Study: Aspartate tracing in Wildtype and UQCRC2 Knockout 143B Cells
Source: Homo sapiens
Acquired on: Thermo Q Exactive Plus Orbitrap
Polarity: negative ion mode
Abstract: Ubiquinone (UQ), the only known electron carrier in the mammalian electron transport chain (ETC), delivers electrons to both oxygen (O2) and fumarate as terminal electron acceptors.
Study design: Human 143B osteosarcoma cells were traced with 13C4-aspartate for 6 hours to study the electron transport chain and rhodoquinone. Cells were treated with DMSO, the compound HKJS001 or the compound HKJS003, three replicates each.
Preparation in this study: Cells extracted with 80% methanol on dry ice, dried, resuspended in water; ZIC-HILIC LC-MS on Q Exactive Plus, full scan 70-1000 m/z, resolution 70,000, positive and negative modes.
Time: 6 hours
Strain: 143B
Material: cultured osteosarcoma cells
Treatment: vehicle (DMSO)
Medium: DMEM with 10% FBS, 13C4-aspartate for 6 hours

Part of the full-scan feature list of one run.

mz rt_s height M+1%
426.035 575 4.8e4 -
280.035 575 3.7e4 -
384.966 575 3.6e4 -
348.970 575 3.4e4 -
189.003 577 2.0e5 -
116.078 577 1.5e5 -
234.913 577 1.2e5 -
328.937 577 7.9e4 -
536.095 577 5.3e4 20
252.924 577 5.1e4 -
326.934 577 4.9e4 -
312.891 577 4.6e4 -
138.979 577 4.3e4 -
126.055 577 4.1e4 -
118.950 577 4.1e4 -
148.023 577 4.0e4 -
347.039 577 3.6e4 -
446.009 577 3.0e4 -
127.002 577 2.6e4 -
220.899 577 2.5e4 -
130.058 577 2.5e4 -
404.053 577 1.1e5 11
274.872 577 7.4e4 -
459.031 577 6.1e4 -
386.955 577 5.4e4 -
350.934 577 3.9e4 -
284.947 577 3.4e4 -
276.895 577 2.9e4 -
238.898 577 2.7e4 -
555.203 577 2.6e4 -
523.997 577 2.5e4 -
132.055 578 2.1e5 -
145.050 578 1.5e5 -
148.050 578 1.0e5 -
122.035 578 8.2e4 -
91.029 578 7.8e4 -
157.115 578 7.4e4 -
136.050 578 7.4e4 -
216.915 578 7.3e4 -
92.024 578 7.0e4 -
